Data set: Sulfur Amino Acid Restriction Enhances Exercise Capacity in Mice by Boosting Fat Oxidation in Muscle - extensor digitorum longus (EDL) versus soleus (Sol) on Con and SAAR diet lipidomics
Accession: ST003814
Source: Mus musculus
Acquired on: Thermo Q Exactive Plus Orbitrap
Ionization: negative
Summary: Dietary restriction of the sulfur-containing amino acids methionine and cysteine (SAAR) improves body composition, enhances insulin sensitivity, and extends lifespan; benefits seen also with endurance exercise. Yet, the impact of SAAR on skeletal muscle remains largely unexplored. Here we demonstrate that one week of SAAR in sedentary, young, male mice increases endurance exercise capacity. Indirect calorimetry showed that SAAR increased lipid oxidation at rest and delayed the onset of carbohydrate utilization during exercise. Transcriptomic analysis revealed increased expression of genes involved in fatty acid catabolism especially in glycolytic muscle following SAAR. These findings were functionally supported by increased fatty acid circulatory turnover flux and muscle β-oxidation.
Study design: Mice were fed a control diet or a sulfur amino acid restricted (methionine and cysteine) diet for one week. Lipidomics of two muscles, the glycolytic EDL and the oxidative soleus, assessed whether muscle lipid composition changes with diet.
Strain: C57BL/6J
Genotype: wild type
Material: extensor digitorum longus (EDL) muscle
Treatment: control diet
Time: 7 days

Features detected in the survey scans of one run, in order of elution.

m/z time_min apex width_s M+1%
998.766 13.68 6.9e4 6 -
407.389 13.71 3.5e5 11 42
785.795 13.71 3.2e5 12 73
649.614 13.71 2.3e5 14 -
507.324 13.71 1.9e5 11 -
788.203 13.71 1.3e5 10 -
580.395 13.71 1.0e5 40 -
900.584 13.71 9.0e4 8 -
670.481 13.71 8.8e4 12 -
761.923 13.71 7.9e4 22 -
914.591 13.73 5.0e5 8 74
533.383 13.73 1.3e5 7 -
715.494 13.75 2.8e5 8 54
532.379 13.75 1.9e5 8 -
299.259 13.75 1.1e5 36 -
767.687 13.75 7.1e4 15 -
577.447 13.78 5.6e5 10 40
522.358 13.78 4.8e5 8 30
679.625 13.78 4.0e5 14 56
533.421 13.78 1.7e5 8 -
949.588 13.78 1.3e5 7 -
446.327 13.78 8.2e4 8 -
249.150 13.80 2.3e5 17 -
894.584 13.80 1.5e5 7 -
662.968 13.80 1.1e5 35 -
829.666 13.80 1.1e5 7 -
216.273 13.80 9.1e4 6 -
789.636 13.82 5.5e5 12 57
773.640 13.82 4.7e5 14 -
939.849 13.82 2.9e5 14 -
664.964 13.82 2.1e5 86 -
292.025 13.82 1.8e5 10 -
902.590 13.82 1.8e5 10 -
971.624 13.82 1.5e5 7 -
467.447 13.82 1.2e5 22 -
963.905 13.82 1.1e5 10 -
476.338 13.82 8.7e4 8 -
802.562 13.84 4.8e5 12 61
709.647 13.84 4.5e5 14 53
955.844 13.84 4.1e5 12 -
817.318 13.84 3.4e5 11 49
776.623 13.84 3.2e5 14 -
984.877 13.84 2.8e5 12 46
940.851 13.84 2.8e5 10 -
701.583 13.84 2.6e5 11 -
815.818 13.84 2.5e5 11 -
341.270 13.84 2.4e5 12 -
957.851 13.84 1.5e5 8 -
967.882 13.87 2.8e5 14 94
800.525 13.87 2.3e5 8 -
788.659 13.87 2.2e5 21 -
801.671 13.87 1.2e5 12 -
659.597 13.87 9.9e4 15 -
607.566 13.89 2.6e5 14 49
593.442 13.89 1.8e5 11 -
684.598 13.89 1.7e5 10 -
726.509 13.89 1.6e5 8 -
257.139 13.89 1.3e5 15 -
983.875 13.91 4.7e5 12 -
766.540 13.91 4.6e5 12 -
841.351 13.91 3.8e5 7 -
693.640 13.91 1.9e5 14 48
775.619 13.94 5.7e5 15 -
826.561 13.94 5.2e5 11 60
425.364 13.94 4.4e5 11 35
787.657 13.94 4.0e5 40 -
757.611 13.94 3.2e5 49 -
692.324 13.94 3.1e5 11 48
956.846 13.94 2.6e5 14 -
803.650 13.94 1.8e5 12 -
936.554 13.94 1.8e5 8 -
234.976 13.94 1.6e5 6 -
303.233 13.94 1.5e5 14 -
981.859 13.94 1.4e5 7 -
691.625 13.94 1.3e5 15 -
763.679 13.94 1.1e5 6 -
281.176 13.94 1.1e5 8 -
777.696 13.94 1.0e5 17 -
488.331 13.94 9.8e4 8 -
777.591 13.94 9.1e4 22 -
824.521 13.94 8.0e4 11 -
854.570 13.96 5.4e5 10 71
503.371 13.96 5.2e5 7 -
814.332 13.96 4.8e5 10 -
787.620 13.96 4.5e5 10 56
395.389 13.96 4.4e5 60 38
489.356 13.96 3.8e5 7 -
365.267 13.96 3.4e5 7 -
533.384 13.96 3.4e5 4 -
513.489 13.96 3.2e5 10 -
699.731 13.96 2.7e5 10 -
497.359 13.96 2.6e5 7 -
337.236 13.96 2.4e5 7 -
801.639 13.96 2.2e5 7 -
242.176 13.96 2.2e5 15 -
771.625 13.96 2.2e5 7 -
663.595 13.96 2.0e5 8 -
777.631 13.96 1.9e5 19 -
802.639 13.96 1.9e5 6 -
465.431 13.96 1.9e5 11 -
750.510 13.96 1.7e5 11 62
831.646 13.96 1.7e5 8 -
285.207 13.96 1.7e5 44 -
752.275 13.96 1.7e5 8 -
832.650 13.96 1.7e5 4 59
215.092 13.96 1.7e5 50 -
696.498 13.96 1.6e5 12 -
245.103 13.96 1.6e5 14 -
313.238 13.96 1.3e5 12 -
760.282 13.96 1.2e5 19 -
257.103 13.96 1.1e5 12 -
287.113 13.96 1.1e5 10 -
243.160 13.96 1.1e5 44 -
692.959 13.96 1.1e5 8 -
227.092 13.96 9.8e4 15 -
675.629 13.96 9.4e4 14 -
857.663 13.96 9.4e4 10 -
665.967 13.96 9.0e4 11 -
871.677 13.96 8.8e4 7 -
433.140 13.96 8.1e4 21 -
872.580 13.96 7.8e4 8 -
266.151 13.96 7.4e4 15 -
754.667 13.98 4.4e5 8 49
793.627 13.98 4.0e5 12 38
728.649 13.98 3.7e5 11 72
751.579 13.98 3.4e5 26 -
665.610 13.98 3.3e5 8 43
577.556 13.98 3.1e5 15 -
767.543 13.98 2.6e5 12 56
819.549 13.98 2.3e5 17 65
717.571 13.98 2.2e5 19 -
647.597 13.98 2.1e5 29 -
705.643 13.98 2.0e5 12 54
815.649 13.98 1.7e5 14 -
671.584 13.98 1.7e5 7 -
231.087 13.98 1.5e5 25 -
663.630 13.98 1.4e5 18 -
299.186 13.98 1.4e5 14 -
851.657 13.98 1.4e5 6 -
793.693 13.98 1.3e5 19 -
453.395 13.98 1.3e5 54 -
758.954 13.98 1.3e5 6 -
659.549 13.98 1.2e5 11 -
565.519 13.98 1.1e5 8 -
503.410 13.98 1.1e5 7 -
742.982 13.98 9.8e4 14 -
720.657 13.98 9.3e4 8 -
373.187 13.98 8.8e4 11 -
327.218 13.98 8.4e4 19 -
733.672 13.98 7.7e4 14 -
690.960 13.98 6.3e4 8 -
223.028 14.01 4.5e5 11 -
843.549 14.01 3.9e5 11 70
972.593 14.01 3.3e5 7 65
803.612 14.01 2.7e5 22 -
597.328 14.01 2.2e5 8 -
421.405 14.01 2.2e5 10 -
808.386 14.01 1.6e5 12 -
733.601 14.01 1.2e5 7 -
439.358 14.01 1.2e5 12 -
889.746 14.01 1.2e5 8 -
965.854 14.01 1.1e5 14 -
689.648 14.01 1.0e5 8 -
749.668 14.01 8.8e4 31 -
563.505 14.01 8.7e4 12 -
533.421 14.03 3.6e5 11 -
709.430 14.03 3.5e5 10 48
825.635 14.03 2.9e5 12 45
777.528 14.03 2.0e5 11 -
239.060 14.03 1.9e5 7 -
769.569 14.03 1.6e5 24 -
870.568 14.03 1.4e5 8 -
753.579 14.03 1.2e5 10 -
594.510 14.03 1.1e5 11 -
603.440 14.03 8.9e4 10 -
615.441 14.05 2.5e5 22 -
745.408 14.05 2.0e5 10 -
746.412 14.05 1.6e5 7 -
992.490 14.05 1.1e5 6 -
825.503 14.08 4.2e5 11 43
748.329 14.08 4.1e5 10 32
601.428 14.08 2.7e5 15 -
327.233 14.08 2.2e5 26 19
862.562 14.08 2.1e5 6 -
760.303 14.08 1.4e5 7 -
765.197 14.08 1.4e5 12 -
868.420 14.08 1.2e5 6 -
902.499 14.08 1.1e5 10 -
301.217 14.08 9.2e4 6 -
765.657 14.08 6.5e4 7 -
949.600 14.10 4.8e5 12 33
732.497 14.10 4.4e5 18 55
715.569 14.10 3.3e5 7 -
700.925 14.10 3.0e5 8 -
501.416 14.10 2.9e5 8 -
765.570 14.10 2.7e5 10 48
682.285 14.10 2.3e5 11 -
869.562 14.10 2.2e5 12 -
853.579 14.10 2.0e5 11 -
593.588 14.10 1.8e5 15 58
563.541 14.10 1.8e5 14 -
888.620 14.10 1.7e5 14 -
758.614 14.10 1.7e5 36 -
857.593 14.10 1.5e5 33 -
763.850 14.10 1.3e5 6 -
456.270 14.10 1.2e5 15 -
790.331 14.10 1.2e5 7 -
556.302 14.10 1.1e5 7 -
847.486 14.10 9.8e4 15 -
860.482 14.10 9.3e4 8 -
676.279 14.12 5.6e5 11 33
720.497 14.12 4.7e5 11 58
476.276 14.12 4.0e5 11 29
496.282 14.12 3.5e5 10 31
699.743 14.12 3.4e5 7 -
687.312 14.12 2.6e5 8 -
820.509 14.12 1.9e5 8 -
940.610 14.12 1.7e5 7 54
536.296 14.12 1.5e5 7 -
788.916 14.12 1.0e5 7 -
742.995 14.12 9.7e4 7 -
820.465 14.12 9.4e4 10 -
834.598 14.12 7.5e4 24 -
561.526 14.14 1.9e5 8 -
742.667 14.14 1.5e5 43 -
663.969 14.14 1.3e5 103 -
540.271 14.14 1.2e5 8 -
776.581 14.14 9.3e4 14 -
773.638 14.14 8.5e4 24 -
924.597 14.17 5.0e5 12 51
456.087 14.17 2.6e5 8 -
828.574 14.17 2.3e5 14 44
820.547 14.17 1.6e5 8 -
637.469 14.17 1.4e5 10 -
397.369 14.17 1.2e5 10 -
778.560 14.19 4.7e5 11 47
818.548 14.19 3.0e5 8 -
792.869 14.19 1.6e5 8 -
481.463 14.19 1.4e5 12 -
702.508 14.19 1.3e5 11 -
612.522 14.19 1.1e5 8 -
665.968 14.19 8.8e4 10 -
696.633 14.21 2.5e5 43 -
815.561 14.21 2.1e5 25 -
567.511 14.21 2.0e5 10 36
553.283 14.21 1.8e5 10 -
721.645 14.21 1.7e5 36 -
758.967 14.21 1.5e5 22 -
773.522 14.21 1.1e5 7 -
803.651 14.21 8.4e4 8 -
298.156 14.21 8.3e4 12 -
239.129 14.21 8.1e4 15 -
250.145 14.21 7.6e4 32 -
718.539 14.24 4.8e5 11 -
746.641 14.24 3.6e5 32 -
395.353 14.24 1.7e5 7 -
616.446 14.24 1.6e5 21 -
561.417 14.24 1.2e5 10 -
998.765 14.24 1.1e5 8 -
493.264 14.24 9.7e4 10 -
851.522 14.26 3.3e5 8 54
930.581 14.26 3.1e5 7 64
577.448 14.26 2.7e5 8 -
824.537 14.26 2.2e5 8 47
620.525 14.26 2.1e5 8 -
501.395 14.26 1.6e5 10 -
895.617 14.26 1.5e5 19 -
846.482 14.26 1.4e5 6 -
663.567 14.26 1.3e5 14 -
960.597 14.26 1.2e5 10 -
667.600 14.26 1.2e5 19 -
684.604 14.26 1.1e5 24 -
888.574 14.26 9.8e4 10 -
983.873 14.26 8.6e4 15 -
211.134 14.26 7.9e4 14 -
846.525 14.28 4.3e5 11 40
916.602 14.28 3.0e5 11 51
687.544 14.28 2.3e5 11 52
589.557 14.28 1.5e5 10 -
339.528 14.28 1.4e5 7 -
744.287 14.28 1.1e5 17 -
966.764 14.28 1.1e5 22 -
223.134 14.28 8.9e4 12 -
767.688 14.28 8.5e4 21 -
476.338 14.28 8.4e4 11 -
523.331 14.28 8.2e4 35 -
551.337 14.28 8.1e4 17 -
805.617 14.28 7.4e4 11 -
533.421 14.31 5.9e5 10 35
672.498 14.31 5.3e5 11 40
593.442 14.31 4.9e5 10 31
661.614 14.31 4.8e5 14 53
915.598 14.31 3.1e5 10 -
758.512 14.31 2.6e5 12 -
920.538 14.31 1.5e5 6 58
421.330 14.31 1.4e5 7 -
559.437 14.31 1.3e5 11 -
707.657 14.31 9.3e4 15 -
341.161 14.31 7.8e4 15 -
710.649 14.31 7.8e4 18 -
697.638 14.31 7.7e4 7 -
325.166 14.31 7.7e4 21 -
689.648 14.31 7.1e4 12 -
776.620 14.33 1.7e5 19 -
607.604 14.33 1.0e5 8 -
243.124 14.33 9.7e4 25 -
416.022 14.33 9.0e4 21 -
387.203 14.33 8.0e4 15 -
563.541 14.35 1.7e5 15 44
719.655 14.38 1.9e5 22 51
801.639 14.38 9.3e4 14 -
301.166 14.38 7.0e4 12 -
820.326 14.40 2.9e5 7 -
365.342 14.40 2.3e5 12 -
587.384 14.40 1.9e5 7 -
563.467 14.40 1.6e5 8 -
627.548 14.40 1.2e5 10 -
777.697 14.40 8.6e4 10 -
793.693 14.40 8.1e4 8 -
243.160 14.40 7.9e4 24 -
771.626 14.40 7.1e4 10 -
791.627 14.42 3.1e5 14 -
635.600 14.42 2.3e5 10 49
775.613 14.42 2.3e5 18 -
982.598 14.42 1.9e5 10 53
794.329 14.42 1.5e5 14 -
680.317 14.42 1.4e5 8 -
916.569 14.42 1.3e5 8 -
630.462 14.42 1.0e5 17 -
229.969 14.42 9.4e4 15 -
703.622 14.42 8.5e4 36 -
311.150 14.42 7.8e4 15 -
343.212 14.42 6.8e4 7 -
874.595 14.45 5.7e5 10 62
550.390 14.45 3.2e5 10 36
826.594 14.45 3.2e5 12 58
876.552 14.45 2.0e5 12 39
793.628 14.45 1.5e5 8 66
749.668 14.45 1.4e5 19 -
689.584 14.45 1.0e5 11 -
827.550 14.45 7.7e4 12 -
680.978 14.45 7.6e4 31 -
832.652 14.45 6.3e4 6 -
786.612 14.47 3.2e5 11 -
807.598 14.47 2.9e5 21 -
639.483 14.47 9.3e4 10 -
675.629 14.47 9.2e4 7 -
881.608 14.49 3.3e5 11 -
381.229 14.49 2.2e5 10 -
273.135 14.49 1.9e5 37 -
981.769 14.49 1.2e5 15 -
932.599 14.49 9.7e4 17 -
223.028 14.51 3.3e5 11 -
876.607 14.51 2.7e5 14 51
691.663 14.51 2.0e5 14 41
846.437 14.51 1.3e5 8 -
441.250 14.51 1.1e5 8 -
407.389 14.51 9.2e4 8 -
302.987 14.51 7.6e4 7 -
728.522 14.54 3.7e5 10 68
220.147 14.54 3.7e5 14 -
629.459 14.54 2.5e5 21 -
858.525 14.54 2.0e5 10 48
503.265 14.54 1.5e5 10 -
249.150 14.54 1.4e5 42 -
479.447 14.54 1.2e5 12 -
728.354 14.54 9.9e4 7 -
481.426 14.54 9.5e4 25 -
754.666 14.54 8.7e4 18 -
593.550 14.54 7.4e4 10 -
809.510 14.56 5.0e5 11 45
473.283 14.56 4.5e5 15 29
423.027 14.56 3.4e5 10 -
780.332 14.56 2.4e5 8 35
817.308 14.56 2.2e5 12 -
285.271 14.56 2.0e5 26 -
353.200 14.56 1.9e5 10 -
677.985 14.56 1.9e5 18 -
658.294 14.56 1.6e5 10 -
598.275 14.56 1.5e5 10 -
638.287 14.56 1.4e5 7 -
321.210 14.56 1.4e5 8 -
719.616 14.56 1.3e5 22 -
998.766 14.56 1.2e5 19 -
337.236 14.56 1.2e5 18 -
395.244 14.56 1.2e5 10 -
755.472 14.56 1.1e5 8 -
239.060 14.56 9.2e4 8 -
397.226 14.56 8.8e4 8 -
729.644 14.56 8.7e4 17 -
864.554 14.58 4.8e5 8 69
309.174 14.58 3.7e5 11 -
605.588 14.58 3.4e5 8 39
744.592 14.58 3.2e5 10 -
910.521 14.58 3.2e5 11 45
804.474 14.58 3.0e5 10 58
790.632 14.58 2.6e5 21 -
279.164 14.58 2.6e5 10 -
831.491 14.58 1.9e5 10 -
983.874 14.58 1.9e5 6 -
